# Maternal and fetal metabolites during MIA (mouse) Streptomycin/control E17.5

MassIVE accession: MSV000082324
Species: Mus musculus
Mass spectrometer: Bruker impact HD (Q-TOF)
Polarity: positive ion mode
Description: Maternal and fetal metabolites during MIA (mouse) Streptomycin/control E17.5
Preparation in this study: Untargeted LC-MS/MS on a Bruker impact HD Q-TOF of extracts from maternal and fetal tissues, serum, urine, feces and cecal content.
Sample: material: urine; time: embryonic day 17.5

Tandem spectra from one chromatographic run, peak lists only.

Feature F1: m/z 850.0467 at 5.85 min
127.0899 (9)
136.0743 (6)
143.0785 (7)
210.9652 (7)
212.8622 (8)
248.9127 (7)
261.9799 (6)
266.9271 (7)
271.7634 (7)
348.9263 (6)
426.8730 (10)
470.8236 (7)
543.9525 (6)
570.7272 (7)
579.7539 (7)
653.9688 (8)
655.9677 (13)
668.8002 (8)
675.9702 (22)
684.8384 (6)
694.0096 (12)
724.9458 (8)
744.0013 (7)
744.8829 (7)
792.4954 (7)
807.9999 (100)
809.0099 (36)
850.0425 (47)

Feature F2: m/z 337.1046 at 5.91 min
80.9474 (10)
98.9856 (8)
107.0659 (6)
146.1025 (13)
163.0048 (7)
198.9947 (6)
254.9655 (8)
266.9209 (13)
296.1819 (9)
311.9426 (10)
312.9360 (9)
335.2222 (18)
337.1065 (100)

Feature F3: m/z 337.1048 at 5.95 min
114.0641 (8)
141.0922 (6)
152.9776 (6)
158.9647 (8)
161.0576 (4)
177.0548 (6)
190.1314 (8)
210.9158 (7)
214.0195 (12)
277.1089 (7)
303.0864 (7)
303.1599 (7)
319.2959 (8)
335.0899 (4)
335.2169 (15)
337.1021 (100)

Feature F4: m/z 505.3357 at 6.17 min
133.1019 (12)
140.0730 (8)
158.9279 (6)
174.1058 (9)
192.8869 (6)
205.0300 (9)
251.1650 (6)
252.9279 (6)
265.9580 (6)
287.9073 (7)
294.9681 (8)
306.0485 (7)
311.1125 (9)
340.8092 (6)
346.9828 (6)
362.9704 (9)
365.9137 (6)
370.1006 (7)
398.9382 (6)
400.8465 (10)
402.8857 (7)
427.9088 (7)
446.9794 (6)
447.1342 (6)
449.1189 (6)
495.5198 (8)
503.2814 (6)
505.3327 (100)

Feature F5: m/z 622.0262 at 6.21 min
80.9513 (9)
132.9928 (9)
158.9631 (8)
169.0116 (16)
198.9822 (7)
212.9160 (8)
221.1351 (10)
238.9503 (11)
245.9133 (8)
248.9302 (7)
254.9181 (7)
329.9560 (8)
365.1357 (9)
373.9644 (7)
376.9192 (7)
391.9735 (7)
400.8457 (9)
434.9619 (8)
436.8724 (8)
448.3164 (10)
462.9458 (7)
475.9963 (10)
509.1613 (8)
517.0433 (10)
519.0111 (8)
523.9382 (9)
590.2598 (7)
622.0338 (100)

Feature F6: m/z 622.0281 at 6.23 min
125.9897 (6)
269.9366 (5)
276.9268 (6)
284.8812 (5)
288.9326 (7)
331.9930 (9)
349.9685 (6)
369.8469 (5)
386.8348 (6)
389.2814 (7)
417.1752 (7)
450.9970 (6)
456.8855 (5)
457.9742 (6)
477.9948 (5)
496.0054 (5)
498.0819 (5)
512.5655 (7)
521.0856 (7)
530.0375 (7)
540.0154 (11)
549.0592 (5)
558.0082 (6)
559.9329 (8)
577.0224 (5)
590.5844 (5)
601.3506 (6)
622.0276 (100)

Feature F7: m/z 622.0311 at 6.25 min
83.0217 (6)
141.0192 (6)
165.0164 (5)
212.9201 (7)
241.9454 (7)
245.9418 (5)
252.1303 (8)
291.1514 (7)
292.9534 (8)
295.9270 (9)
337.0811 (7)
368.8621 (6)
395.9766 (9)
411.9579 (7)
433.8178 (5)
464.8098 (5)
472.8373 (6)
475.9853 (5)
500.6569 (8)
509.8357 (5)
518.8557 (5)
540.0139 (26)
556.9188 (5)
558.0037 (10)
575.1202 (5)
577.3499 (5)
580.9657 (5)
622.0280 (100)

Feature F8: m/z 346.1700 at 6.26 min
83.0222 (5)
99.0781 (4)
109.0685 (4)
114.0683 (5)
119.0833 (6)
126.0254 (8)
135.0816 (6)
143.1026 (4)
168.8626 (5)
175.1498 (5)
179.1087 (3)
179.1427 (100)
180.1406 (9)
200.9182 (5)
203.1461 (4)
221.1558 (5)
235.1328 (3)
249.9099 (5)
258.0900 (5)
279.8807 (5)
285.1012 (4)
285.2353 (7)
291.1542 (4)
306.9149 (3)
306.9817 (4)
328.1371 (4)
329.1663 (4)
346.1677 (76)

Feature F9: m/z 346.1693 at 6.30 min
82.9435 (4)
97.0150 (5)
101.0984 (5)
126.0178 (5)
131.0722 (3)
133.0349 (4)
137.0063 (6)
137.1323 (5)
179.1425 (98)
180.1458 (12)
194.9844 (7)
219.1325 (5)
221.1587 (4)
230.9388 (5)
240.1315 (3)
245.9372 (4)
264.9890 (4)
268.9692 (4)
275.0783 (4)
288.9153 (4)
302.8887 (4)
305.9801 (6)
306.9158 (4)
316.8491 (5)
326.2560 (5)
329.2800 (4)
344.1568 (4)
346.1658 (100)

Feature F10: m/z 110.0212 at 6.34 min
77.9993 (52)
87.0045 (100)
88.0244 (16)
91.0293 (25)
96.0047 (24)
96.0425 (20)
99.0112 (83)
105.0156 (19)
106.0158 (20)
110.0199 (34)

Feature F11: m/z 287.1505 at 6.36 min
83.0214 (20)
90.9799 (8)
113.0603 (100)
149.0586 (7)
155.0317 (9)
188.9730 (10)
202.0846 (8)
207.2141 (8)
213.9907 (12)
269.0022 (12)
269.2003 (8)
285.1310 (9)
285.2081 (5)

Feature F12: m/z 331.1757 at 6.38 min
113.0592 (100)
114.0655 (11)
159.0195 (6)
164.0829 (6)
171.0096 (9)
177.0261 (19)
187.1495 (7)
231.0687 (5)
249.0012 (14)
273.0042 (10)
288.9438 (8)
288.9707 (19)
290.8653 (8)
291.0144 (15)
317.3069 (15)
329.1849 (28)
329.2287 (8)

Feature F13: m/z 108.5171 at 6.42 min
86.9979 (48)
90.9637 (33)
96.0093 (100)
105.0518 (41)

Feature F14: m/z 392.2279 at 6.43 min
80.9473 (4)
83.0188 (3)
88.0783 (5)
97.1015 (5)
113.0595 (100)
114.0611 (15)
114.8934 (3)
135.0130 (6)
158.9630 (6)
199.9257 (5)
205.0235 (5)
210.0119 (6)
244.9617 (3)
248.9408 (5)
257.0375 (3)
273.8596 (3)
281.1800 (3)
287.9126 (5)
314.9487 (4)
329.9597 (4)
330.8019 (4)
331.0891 (5)
331.2056 (4)
332.9441 (4)
333.1392 (4)
347.9211 (7)
390.1870 (4)
392.2323 (11)

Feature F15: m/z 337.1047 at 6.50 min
107.0861 (4)
134.9731 (7)
161.0117 (7)
192.0704 (10)
206.0575 (9)
216.0318 (10)
216.0788 (5)
228.9318 (7)
232.9265 (11)
236.9470 (7)
266.8602 (6)
278.1234 (9)
295.1127 (10)
305.9381 (11)
314.9209 (7)
316.9385 (7)
321.2014 (13)
335.2261 (13)
337.1062 (100)

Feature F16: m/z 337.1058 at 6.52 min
123.0839 (10)
134.0306 (7)
140.9739 (8)
158.9659 (6)
172.8881 (6)
172.9371 (5)
205.0427 (10)
213.0338 (7)
229.0315 (4)
229.8721 (8)
242.9507 (10)
246.9382 (9)
247.0046 (6)
275.1728 (6)
280.0227 (7)
292.9562 (4)
298.9541 (7)
307.9067 (8)
308.8925 (4)
308.9803 (5)
315.0035 (6)
332.9960 (6)
335.1964 (5)
335.2315 (10)
335.2589 (9)
337.1057 (100)

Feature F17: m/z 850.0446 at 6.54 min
121.0651 (9)
135.0021 (13)
170.0797 (7)
175.9867 (14)
189.0900 (10)
240.1356 (6)
246.9235 (6)
256.9666 (7)
280.9584 (7)
320.1912 (9)
388.9644 (11)
408.0410 (7)
490.2429 (7)
518.7399 (9)
523.9551 (7)
524.9302 (6)
539.1744 (8)
543.9666 (14)
563.9742 (16)
596.8807 (7)
652.9000 (7)
655.9780 (12)
702.6693 (7)
742.8208 (9)
804.7582 (8)
808.0009 (100)
809.0101 (20)
850.0464 (28)

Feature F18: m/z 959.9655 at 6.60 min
104.0477 (6)
120.0817 (7)
135.0042 (7)
155.0800 (9)
173.0759 (10)
190.0588 (8)
197.0565 (8)
242.8655 (6)
300.9355 (7)
425.8166 (7)
466.4145 (14)
492.7420 (8)
501.2164 (7)
622.7583 (7)
675.8101 (7)
685.8276 (11)
689.6866 (12)
702.8408 (8)
721.4465 (7)
750.6884 (7)
755.0251 (10)
783.0001 (9)
792.7559 (8)
825.4077 (9)
825.7104 (10)
834.7271 (14)
838.7161 (7)
959.9604 (100)

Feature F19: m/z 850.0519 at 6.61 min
175.0403 (12)
189.0885 (12)
238.1234 (11)
245.9341 (17)
256.9730 (12)
274.1519 (11)
318.0442 (9)
359.9375 (11)
431.9528 (9)
437.0156 (9)
449.9415 (9)
492.7427 (12)
507.8895 (10)
544.8783 (9)
553.9818 (12)
592.0306 (10)
676.0080 (15)
676.9980 (11)
758.8197 (12)
762.7884 (14)
768.8160 (10)
775.4290 (10)
807.9261 (9)
807.9983 (100)
808.1226 (10)
809.0070 (27)
810.0078 (11)
850.0518 (13)

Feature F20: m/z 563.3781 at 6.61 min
80.9465 (2)
190.9591 (2)
281.1302 (2)
282.8497 (4)
283.1835 (2)
289.9183 (3)
339.9879 (3)
340.9600 (2)
349.1539 (3)
356.8856 (2)
357.0032 (3)
382.9624 (3)
386.9440 (3)
412.9581 (2)
418.8063 (3)
444.8011 (2)
460.8853 (2)
470.0270 (3)
493.9994 (2)
498.4840 (7)
502.8005 (4)
506.8440 (4)
518.9664 (3)
524.7767 (3)
529.2493 (3)
543.4128 (2)
545.6196 (3)
563.3763 (100)

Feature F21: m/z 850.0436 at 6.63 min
102.0743 (7)
168.1113 (5)
171.1488 (5)
186.0897 (6)
212.9149 (8)
272.9000 (6)
319.9371 (5)
336.9957 (6)
342.1413 (6)
348.9892 (7)
353.0568 (7)
426.1695 (8)
495.8115 (7)
523.9379 (6)
543.1125 (8)
554.8961 (5)
555.3443 (6)
603.9957 (6)
613.0535 (5)
618.3085 (8)
675.9821 (12)
682.9620 (6)
694.0089 (6)
698.3934 (6)
807.9979 (100)
808.9879 (18)
810.0018 (6)
850.0408 (23)

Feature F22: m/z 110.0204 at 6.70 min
87.0055 (100)
96.0083 (93)
98.0168 (12)
99.0135 (44)

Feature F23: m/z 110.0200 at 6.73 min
77.9990 (11)
87.0043 (78)
95.0178 (18)
96.0089 (100)
97.0074 (11)
98.0126 (10)
99.0144 (35)
100.0337 (13)
106.0152 (13)
107.0215 (10)
108.0217 (11)
110.0216 (10)

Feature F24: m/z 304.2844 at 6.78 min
85.1020 (50)
86.1035 (65)
102.0532 (50)
122.0764 (59)
198.9133 (43)
214.9931 (26)
223.1190 (39)
224.9360 (67)
230.8860 (70)
233.0449 (57)
238.9485 (50)
240.9111 (48)
248.9672 (35)
267.2009 (74)
286.2745 (63)
302.2615 (96)
302.2968 (100)

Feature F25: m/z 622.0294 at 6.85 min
134.9920 (9)
245.9358 (8)
264.9372 (6)
276.9833 (6)
292.0757 (7)
305.8141 (10)
327.0152 (7)
329.9546 (9)
340.8102 (6)
394.9824 (8)
401.9217 (6)
409.1577 (7)
410.8896 (6)
411.9773 (7)
416.8810 (7)
421.0536 (6)
430.9888 (7)
463.8871 (6)
476.8589 (8)
484.9473 (6)
522.4910 (7)
535.5135 (7)
540.0050 (17)
557.8168 (8)
570.9908 (7)
600.9902 (8)
602.6302 (7)
622.0311 (100)

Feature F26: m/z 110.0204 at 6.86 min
77.9993 (72)
87.0009 (79)
88.0045 (79)
96.0084 (100)
97.0112 (70)
98.0122 (84)
99.0148 (77)
105.0141 (51)

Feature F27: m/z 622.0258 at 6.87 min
86.0956 (6)
101.0610 (6)
118.9914 (5)
147.0051 (5)
158.9670 (6)
209.9527 (5)
221.9352 (5)
246.8936 (7)
247.9242 (9)
248.9106 (6)
275.0256 (7)
287.9446 (5)
291.9356 (8)
292.9978 (6)
311.9471 (8)
324.9115 (8)
339.9272 (5)
342.9367 (5)
395.9604 (6)
476.0152 (6)
476.9341 (8)
518.8337 (6)
540.0085 (11)
558.8842 (5)
562.8718 (6)
584.1617 (5)
586.7672 (7)
622.0328 (100)

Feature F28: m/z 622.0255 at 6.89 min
145.0959 (10)
158.9524 (9)
161.0940 (9)
175.0306 (11)
189.1290 (7)
190.8716 (7)
243.9406 (9)
250.9090 (8)
288.9295 (6)
311.9449 (7)
316.9541 (7)
332.9553 (8)
393.9710 (9)
425.2199 (8)
430.8741 (7)
444.1833 (7)
448.8535 (7)
450.1279 (6)
477.9990 (7)
503.2628 (8)
507.9429 (10)
533.7999 (7)
540.0124 (28)
562.3058 (8)
576.3072 (7)
578.8488 (7)
605.3908 (11)
622.0340 (100)

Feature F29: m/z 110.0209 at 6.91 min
77.9987 (58)
87.0040 (85)
87.0690 (15)
88.0062 (40)
88.0242 (46)
90.9472 (32)
96.0091 (100)
97.0161 (31)
99.0130 (36)
99.9471 (33)
105.0146 (32)
106.0153 (79)
110.0194 (27)

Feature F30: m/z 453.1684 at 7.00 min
115.9600 (15)
137.0941 (9)
167.1038 (12)
198.9455 (16)
235.1026 (23)
245.0459 (11)
246.9168 (13)
249.0377 (8)
258.9055 (15)
282.8765 (9)
308.8963 (8)
314.7111 (8)
318.9238 (11)
330.8895 (10)
334.9615 (8)
339.0617 (13)
348.9770 (11)
366.8472 (8)
368.9319 (9)
372.8474 (11)
378.9577 (12)
408.8549 (9)
424.0404 (16)
426.8832 (11)
435.0598 (9)
435.8071 (11)
451.2698 (13)
453.1702 (100)

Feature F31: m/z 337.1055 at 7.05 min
87.0440 (11)
139.8147 (12)
151.0972 (7)
157.0265 (8)
176.9417 (7)
191.1257 (8)
196.9705 (5)
198.8724 (11)
211.1013 (9)
242.0966 (16)
247.0923 (9)
259.0322 (5)
266.1935 (8)
271.1243 (10)
274.9402 (8)
278.9915 (11)
291.2248 (6)
292.9969 (8)
294.9382 (13)
294.9748 (5)
297.9351 (9)
298.9952 (7)
300.2696 (11)
312.9668 (9)
335.2179 (26)
337.1057 (100)

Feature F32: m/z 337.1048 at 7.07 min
148.9282 (12)
160.0080 (8)
219.0618 (9)
224.9817 (9)
232.9310 (13)
234.9847 (11)
238.9725 (7)
251.0065 (9)
260.9266 (9)
270.9161 (6)
276.9680 (9)
290.8862 (9)
292.8990 (15)
293.0278 (5)
302.9693 (11)
306.9553 (14)
314.9713 (7)
319.2871 (8)
327.0474 (8)
330.9213 (8)
335.1595 (5)
335.2222 (32)
337.1054 (100)

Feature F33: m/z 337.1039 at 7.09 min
158.9625 (10)
159.0096 (11)
164.9171 (9)
185.0401 (11)
185.8987 (7)
234.9473 (11)
250.9374 (23)
252.9974 (9)
256.0476 (9)
266.9238 (8)
270.9405 (9)
272.8913 (9)
284.9357 (6)
292.9516 (9)
295.1401 (9)
326.9981 (9)
335.1283 (9)
335.2262 (30)
335.2612 (12)
337.1031 (100)

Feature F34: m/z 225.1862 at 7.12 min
107.9660 (7)
128.1220 (6)
148.9889 (8)
159.9665 (6)
161.1328 (8)
175.0523 (7)
177.9537 (8)
177.9774 (6)
178.0999 (6)
182.9845 (5)
184.9662 (12)
196.1237 (6)
202.0172 (11)
225.1852 (100)

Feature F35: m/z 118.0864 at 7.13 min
108.0151 (9)
118.0860 (100)

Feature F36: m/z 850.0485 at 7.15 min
129.1064 (7)
175.9886 (7)
242.9606 (6)
245.9360 (10)
246.9198 (6)
247.9414 (6)
257.0975 (6)
264.0670 (6)
264.9313 (8)
288.9246 (6)
292.1223 (6)
341.9434 (6)
367.0219 (8)
391.8968 (6)
437.1941 (8)
442.7103 (7)
511.7859 (6)
564.0253 (11)
583.9810 (6)
670.8011 (7)
675.9824 (7)
694.9915 (8)
735.8707 (6)
759.6902 (7)
808.0015 (100)
809.0110 (17)
810.0026 (7)
850.0476 (21)

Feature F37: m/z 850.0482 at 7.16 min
80.9491 (7)
136.0734 (6)
224.1174 (7)
238.9541 (7)
243.9301 (6)
288.8237 (7)
319.9402 (9)
378.2229 (7)
387.2636 (7)
392.7627 (9)
430.8073 (9)
439.2309 (6)
440.9143 (8)
442.7758 (6)
460.8833 (6)
564.9647 (7)
578.8956 (6)
597.3182 (7)
618.8326 (8)
657.9703 (7)
664.8069 (8)
675.9135 (6)
740.7222 (7)
764.7991 (6)
770.8710 (6)
808.0007 (100)
809.0074 (19)
850.0513 (27)

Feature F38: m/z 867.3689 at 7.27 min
437.1996 (3)
453.1683 (100)
454.1691 (26)
455.1676 (11)

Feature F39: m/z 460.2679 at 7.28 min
80.9487 (8)
119.0845 (100)
120.0867 (9)
130.0542 (6)
133.0649 (9)
162.0252 (10)
167.0811 (7)
177.1251 (11)
184.8952 (9)
250.9129 (9)
263.0216 (6)
281.1431 (34)
295.1289 (8)
299.2035 (10)
312.8954 (7)
321.9740 (7)
324.9719 (6)
358.8753 (8)
370.9339 (7)
397.2036 (6)
415.2116 (60)
416.1865 (7)
416.2126 (10)
416.3443 (9)
418.8933 (6)
434.0953 (10)
435.0728 (9)
460.2686 (95)

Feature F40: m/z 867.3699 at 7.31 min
120.9862 (9)
135.0040 (8)
149.0184 (10)
175.0149 (11)
192.1049 (15)
301.9447 (8)
309.9983 (11)
314.0592 (11)
437.1900 (22)
442.9458 (8)
451.9270 (9)
453.1194 (16)
453.1643 (100)
454.1682 (61)
455.1688 (17)
458.0030 (8)
485.2018 (8)
568.0142 (9)
612.0847 (11)
657.3101 (10)
673.2872 (9)
696.3036 (12)
711.7319 (8)
723.6545 (9)
725.0836 (9)
809.7921 (13)
830.9881 (8)
864.7856 (14)

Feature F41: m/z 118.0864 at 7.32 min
108.0143 (11)
118.0869 (100)

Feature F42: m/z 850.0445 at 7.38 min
136.0847 (8)
175.9902 (5)
181.0584 (5)
188.9963 (5)
232.9911 (6)
260.9741 (6)
299.9269 (5)
303.1190 (6)
311.0410 (6)
359.9463 (5)
430.9040 (5)
437.0929 (10)
437.1501 (7)
437.1936 (100)
438.1962 (14)
460.6857 (5)
537.7427 (5)
609.8712 (7)
655.9697 (7)
694.7042 (5)
728.8226 (6)
806.6508 (6)
807.9965 (67)
809.0051 (9)
809.0643 (7)
810.0009 (5)
819.2751 (7)
850.0525 (37)

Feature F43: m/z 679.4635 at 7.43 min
126.0552 (4)
222.9810 (5)
272.9021 (3)
298.9320 (5)
430.8971 (4)
436.9132 (5)
445.8860 (4)
471.1113 (4)
474.7513 (5)
488.8487 (5)
507.5966 (4)
512.9210 (5)
524.9797 (6)
545.9226 (4)
558.1456 (4)
562.0889 (4)
568.6469 (6)
575.0288 (4)
578.8802 (4)
582.8462 (4)
587.3746 (6)
593.8893 (6)
615.5657 (5)
623.1245 (4)
628.0091 (4)
636.7601 (4)
676.5030 (6)
679.4607 (100)

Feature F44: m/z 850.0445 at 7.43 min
80.0527 (10)
96.9083 (6)
183.0725 (6)
235.1015 (6)
300.9170 (8)
311.0674 (6)
442.0143 (7)
457.9831 (10)
496.7874 (6)
500.9253 (6)
546.8995 (6)
567.9329 (7)
609.0057 (7)
620.9876 (6)
637.8765 (8)
640.8480 (6)
647.6796 (6)
654.1000 (6)
656.9663 (6)
675.9868 (12)
693.3881 (7)
764.5519 (8)
778.7188 (6)
802.9702 (7)
807.9971 (100)
808.9561 (7)
809.0039 (8)
850.0397 (41)

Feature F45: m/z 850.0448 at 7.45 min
80.9510 (9)
132.9893 (10)
143.0536 (9)
215.0998 (9)
248.9166 (11)
283.0140 (9)
286.8815 (7)
298.9138 (11)
319.9334 (8)
336.8836 (8)
348.9651 (8)
383.1759 (8)
451.9420 (7)
452.9577 (8)
476.8553 (8)
515.5438 (9)
520.9497 (9)
524.8576 (13)
563.9742 (12)
583.9749 (13)
609.7510 (9)
655.9637 (9)
742.6874 (10)
807.9319 (11)
808.0048 (100)
808.0982 (10)
808.9799 (10)
850.0521 (26)

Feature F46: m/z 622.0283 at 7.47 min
125.9744 (9)
140.0676 (8)
159.0822 (9)
242.9602 (9)
267.9408 (9)
274.9341 (8)
276.0519 (8)
288.7914 (8)
291.9395 (11)
306.8181 (7)
307.8950 (9)
310.9311 (7)
407.1502 (10)
421.8882 (12)
451.3668 (8)
472.9338 (8)
475.9896 (9)
477.9932 (11)
483.7567 (8)
508.0709 (10)
538.8533 (8)
539.9905 (8)
541.9146 (14)
544.9749 (9)
550.7615 (12)
557.7294 (14)
558.0195 (8)
622.0349 (100)

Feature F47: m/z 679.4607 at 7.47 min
98.9863 (6)
141.0555 (7)
158.9649 (4)
172.0426 (5)
206.9270 (4)
206.9913 (6)
240.9525 (6)
242.8450 (5)
262.8819 (5)
306.8365 (6)
309.0420 (4)
326.9290 (5)
332.8568 (4)
343.0921 (6)
380.7054 (4)
385.0450 (4)
391.8885 (4)
406.9527 (4)
412.9079 (5)
492.8519 (4)
498.8371 (5)
502.9091 (5)
527.9086 (8)
571.0201 (5)
639.9927 (5)
676.5082 (10)
677.3113 (5)
679.4625 (100)

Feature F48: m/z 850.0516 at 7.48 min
82.9431 (9)
107.9626 (9)
131.9782 (7)
143.0443 (7)
175.0288 (8)
215.1404 (7)
298.9123 (9)
304.2050 (11)
315.1871 (7)
348.9926 (9)
390.8828 (7)
543.9537 (13)
566.7202 (7)
642.3648 (8)
655.9705 (8)
664.7472 (7)
675.9786 (11)
676.9866 (9)
679.8392 (7)
737.0450 (7)
773.3077 (7)
791.0756 (9)
807.9286 (21)
807.9978 (100)
808.9944 (27)
810.0125 (8)
826.0625 (7)
850.0610 (18)

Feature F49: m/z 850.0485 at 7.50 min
77.0383 (8)
158.9648 (14)
186.9848 (6)
245.9337 (10)
252.9758 (6)
322.8059 (8)
341.9448 (7)
355.9488 (6)
356.7834 (6)
383.0667 (6)
385.2705 (7)
423.9009 (6)
437.2025 (10)
451.9435 (6)
474.8913 (6)
480.8193 (6)
514.7155 (6)
526.6865 (7)
543.9745 (8)
594.9490 (6)
688.6675 (7)
695.9859 (7)
706.6895 (7)
756.2473 (11)
807.8829 (8)
807.9999 (100)
809.0010 (25)
850.0494 (37)

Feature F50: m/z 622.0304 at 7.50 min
83.0227 (9)
158.9587 (9)
193.9971 (8)
228.9087 (7)
243.0564 (6)
247.9288 (8)
263.9250 (9)
269.9385 (6)
273.9557 (7)
285.9565 (6)
291.9630 (8)
306.9149 (6)
378.7348 (8)
393.9618 (8)
413.9729 (6)
436.1000 (8)
475.9968 (14)
492.8638 (7)
498.8604 (7)
500.8383 (7)
502.8016 (6)
506.7677 (6)
534.8447 (8)
540.0198 (6)
558.0270 (9)
579.9636 (8)
601.7676 (7)
622.0220 (100)

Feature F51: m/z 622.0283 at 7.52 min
150.9304 (13)
194.9566 (7)
212.9231 (8)
240.9268 (8)
245.9333 (8)
268.9206 (10)
274.8877 (11)
288.9332 (7)
288.9944 (8)
289.9570 (8)
290.9273 (8)
292.9649 (8)
309.1335 (10)
319.2223 (8)
321.2347 (9)
334.0038 (8)
353.9559 (8)
370.8928 (10)
393.9688 (19)
411.9793 (8)
415.9518 (8)
436.8693 (11)
504.3775 (10)
518.7615 (7)
522.9376 (11)
540.0041 (15)
559.0304 (10)
622.0244 (100)
